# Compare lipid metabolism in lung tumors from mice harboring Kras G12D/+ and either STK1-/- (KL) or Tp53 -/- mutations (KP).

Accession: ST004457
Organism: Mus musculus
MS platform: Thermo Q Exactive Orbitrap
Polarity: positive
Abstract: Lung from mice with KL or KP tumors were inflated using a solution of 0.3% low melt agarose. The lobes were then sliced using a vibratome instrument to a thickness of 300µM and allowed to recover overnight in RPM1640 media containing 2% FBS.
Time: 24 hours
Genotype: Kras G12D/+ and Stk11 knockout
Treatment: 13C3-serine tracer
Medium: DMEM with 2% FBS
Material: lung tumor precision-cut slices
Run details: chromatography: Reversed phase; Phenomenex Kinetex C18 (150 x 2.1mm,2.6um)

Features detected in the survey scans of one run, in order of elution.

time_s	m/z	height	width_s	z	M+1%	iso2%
837	634.614	3.9e6	6	1	44	12
837	670.611	2.5e6	5	1	68	79
837	1010.912	2.0e6	31	1	72	32
837	960.896	1.3e6	24	-	-	-
837	800.655	8.8e5	7	-	-	-
837	776.653	1.3e6	7	1	43	-
838	932.847	1.4e6	17	-	-	-
838	719.559	8.8e5	7	-	-	-
838	684.650	7.8e5	6	1	61	-
838	830.664	6.5e5	14	-	-	-
838	714.603	5.4e6	7	1	49	13
838	671.561	3.9e6	6	1	46	12
838	693.543	2.9e6	6	1	41	-
838	876.647	1.6e6	6	1	57	-
838	981.849	9.3e5	17	-	-	-
838	853.688	8.3e5	16	-	-	-
838	692.654	7.4e5	6	1	51	-
839	697.576	8.2e5	7	-	-	-
839	615.580	1.7e6	6	1	39	-
839	1004.845	1.2e6	24	-	-	-
840	893.733	3.6e6	24	1	73	28
840	702.567	1.8e6	5	1	64	-
840	852.684	1.5e6	18	-	-	-
840	632.634	1.5e6	6	-	-	-
840	633.638	1.0e6	6	1	46	-
840	784.622	6.2e5	9	1	70	-
840	908.807	5.1e6	28	1	70	-
840	773.653	4.2e6	5	1	52	19
840	667.506	4.1e6	5	1	46	9
840	890.723	3.3e6	27	1	59	22
840	933.810	1.8e6	12	1	27	-
840	658.577	1.6e6	5	1	51	-
840	666.594	9.3e5	7	-	-	-
840	669.543	9.0e5	7	1	52	-
840	660.629	8.1e5	6	1	61	-
840	776.583	7.3e5	4	-	-	-
840	1280.077	6.8e5	4	1	74	-
840	911.817	6.4e5	10	-	-	-
840	850.654	6.3e5	4	-	-	-
840	933.850	6.2e5	16	-	-	-
840	1034.912	5.9e5	20	1	62	-
841	918.695	5.1e6	7	1	65	21
841	636.558	2.1e6	5	1	43	-
841	764.619	7.6e5	8	1	49	-
841	852.647	5.9e5	9	-	-	-
841	978.775	5.9e5	6	1	67	-
841	806.712	5.7e5	8	-	-	-
841	614.576	8.8e5	5	-	-	-
841	642.619	7.5e5	5	-	-	-
842	626.572	1.7e6	7	1	42	-
842	910.813	1.1e6	21	-	-	-
843	803.701	4.9e6	6	1	66	38
843	802.669	2.2e6	9	1	43	-
843	591.535	1.8e6	5	1	35	-
844	534.326	7.5e5	8	2	64	-
845	1067.644	1.5e6	10	1	77	-
845	1245.028	7.3e5	7	-	-	-
845	838.182	6.8e5	5	-	-	-
845	835.175	9.9e5	6	-	-	-
845	830.719	5.9e5	5	-	-	-
846	678.566	2.2e6	9	1	43	-
846	1246.032	9.4e5	7	-	-	-
846	853.655	3.5e6	9	1	49	23
846	894.695	3.1e6	10	1	64	20
846	1652.375	9.9e5	7	1	115	60
846	1069.651	6.5e5	9	-	-	-
846	584.561	6.1e5	16	-	-	-
847	1245.530	9.5e5	7	1	63	-
849	658.577	1.3e6	7	-	-	-
849	1004.790	1.1e6	5	1	73	-
849	880.679	7.7e5	8	-	-	-
850	811.670	3.6e6	2	1	38	-
850	810.601	3.6e6	2	1	45	-
850	786.600	3.5e6	2	1	60	-
850	736.575	2.7e6	2	-	-	-
850	644.595	2.5e6	5	1	42	16
850	718.575	2.5e6	2	1	43	-
850	762.602	1.9e6	2	1	62	-
850	788.618	1.8e6	2	1	62	-
850	768.554	1.7e6	2	-	-	-
850	756.552	1.5e6	2	1	47	-
850	720.591	1.5e6	2	1	60	-
850	834.601	1.3e6	3	-	-	-
850	703.575	1.2e6	2	-	-	-
850	748.527	1.1e6	2	1	41	-
850	768.589	1.0e6	2	-	-	-
850	746.606	8.0e5	2	-	-	-
850	838.632	6.5e5	11	-	-	-
850	523.472	5.9e5	5	-	-	-
850	580.603	5.8e5	5	-	-	-
850	863.697	1.4e6	7	1	42	-
850	752.583	6.6e5	8	-	-	-
851	659.580	6.6e5	6	-	-	-
852	647.561	1.6e6	5	1	44	-
852	654.666	1.6e6	8	-	-	-
852	669.543	1.0e6	6	1	44	-
852	782.745	7.3e5	20	-	-	-
852	877.688	7.0e5	9	-	-	-
852	789.769	6.6e5	19	-	-	-
852	679.431	6.4e5	4	-	-	-
852	906.259	6.0e6	5	1	71	60
853	677.655	2.2e6	5	1	43	-
853	636.656	1.1e6	6	-	-	-
853	876.684	1.1e6	9	-	-	-
853	783.749	9.0e5	18	-	-	-
854	570.546	6.3e6	6	1	41	6
854	553.519	4.4e6	6	1	35	-
854	622.578	3.0e6	6	1	44	10
854	575.501	3.0e6	7	1	35	-
854	686.585	2.5e6	5	1	35	-
854	605.551	2.5e6	8	1	36	-
854	818.664	2.0e6	9	1	55	21
854	793.702	9.0e5	14	-	-	-
854	1303.295	7.0e5	4	1	62	-
855	1318.233	3.2e6	5	1	88	67
855	1296.252	2.5e6	5	1	86	55
855	707.677	2.1e6	6	1	43	-
855	1325.276	6.2e5	5	1	93	-
855	612.608	1.8e6	7	1	46	-
855	1049.898	1.2e6	21	-	-	-
855	828.684	8.6e5	20	-	-	-
856	902.700	1.2e6	7	-	-	-
856	728.583	9.8e5	7	1	63	-
856	624.557	7.8e5	5	-	-	-
856	779.735	1.7e6	18	-	-	-
856	855.758	1.7e6	11	-	-	-
856	857.763	6.3e5	5	-	-	-
857	943.749	2.3e6	23	-	-	-
857	940.739	2.3e6	21	1	63	-
857	922.771	1.9e6	7	1	55	-
857	854.755	1.3e6	10	-	-	-
857	921.855	1.3e6	17	1	30	-
857	861.777	6.5e5	10	1	84	-
857	919.849	6.0e6	18	-	-	-
857	847.731	2.1e6	12	1	80	-
857	850.742	1.9e6	9	-	-	-
857	852.748	1.5e6	10	-	-	-
857	1050.902	1.0e6	19	1	37	-
857	845.663	8.8e5	13	1	63	-
857	785.755	7.1e5	18	-	-	-
857	1030.805	7.0e5	13	-	-	-
857	1267.150	6.0e5	6	1	102	-
858	814.713	4.0e6	6	-	-	-
858	771.685	3.2e6	20	-	-	-
858	848.673	2.2e6	10	1	49	-
858	836.695	9.1e5	6	-	-	-
858	582.545	8.7e5	9	-	-	-
858	956.807	8.0e5	12	-	-	-
858	864.647	7.4e5	13	-	-	-
858	652.660	5.8e5	6	-	-	-
858	829.688	5.8e5	19	-	-	-
858	740.619	1.2e6	9	-	-	-
858	859.771	7.7e5	8	-	-	-
858	863.785	6.6e5	10	-	-	-
859	851.745	2.7e6	10	-	-	-
859	853.751	2.2e6	10	-	-	-
859	635.501	9.1e5	4	1	36	-
859	838.703	8.6e5	4	1	68	-
859	821.663	6.6e5	9	-	-	-
859	770.681	5.8e6	19	-	-	-
859	920.852	3.7e6	18	-	-	-
859	597.545	2.7e6	5	1	36	-
859	849.738	2.4e6	11	-	-	-
859	802.632	2.3e6	9	1	54	-
859	775.722	2.0e6	20	-	-	-
859	781.742	1.2e6	20	-	-	-
859	780.739	1.1e6	19	-	-	-
859	787.762	8.1e5	18	-	-	-
859	786.759	6.3e5	19	-	-	-
860	772.688	1.1e6	20	-	-	-
860	891.812	8.3e5	19	1	72	-
860	741.622	5.8e5	12	-	-	-
860	852.684	2.0e6	9	1	55	-
861	672.593	5.4e6	6	1	47	-
861	1174.055	6.8e5	4	1	75	-
861	704.582	4.0e6	6	1	46	15
861	828.648	2.4e6	7	1	57	-
861	758.384	1.6e6	6	1	40	-
861	778.731	1.2e6	19	-	-	-
861	784.752	6.7e5	21	-	-	-
862	607.622	8.0e5	7	-	-	-
862	776.725	1.6e6	19	-	-	-
862	593.491	8.7e5	6	1	41	-
862	871.679	7.1e5	11	-	-	-
862	756.427	6.1e5	5	-	-	-
862	583.557	5.8e5	5	-	-	-
862	989.930	5.8e5	38	-	-	-
863	1225.139	1.1e6	5	1	109	47
863	888.802	9.6e5	24	-	-	-
863	1132.045	7.6e5	5	1	69	-
863	606.619	1.7e6	9	-	-	-
863	1319.237	1.5e6	5	-	-	-
864	876.648	3.4e6	7	1	73	30
864	777.729	2.0e6	21	-	-	-
864	773.715	2.0e6	19	-	-	-
864	958.822	9.3e5	16	1	60	-
864	807.718	8.8e5	19	-	-	-
864	614.559	6.2e5	3	-	-	-
864	596.561	5.8e6	6	1	43	9
864	651.532	2.6e6	7	1	55	-
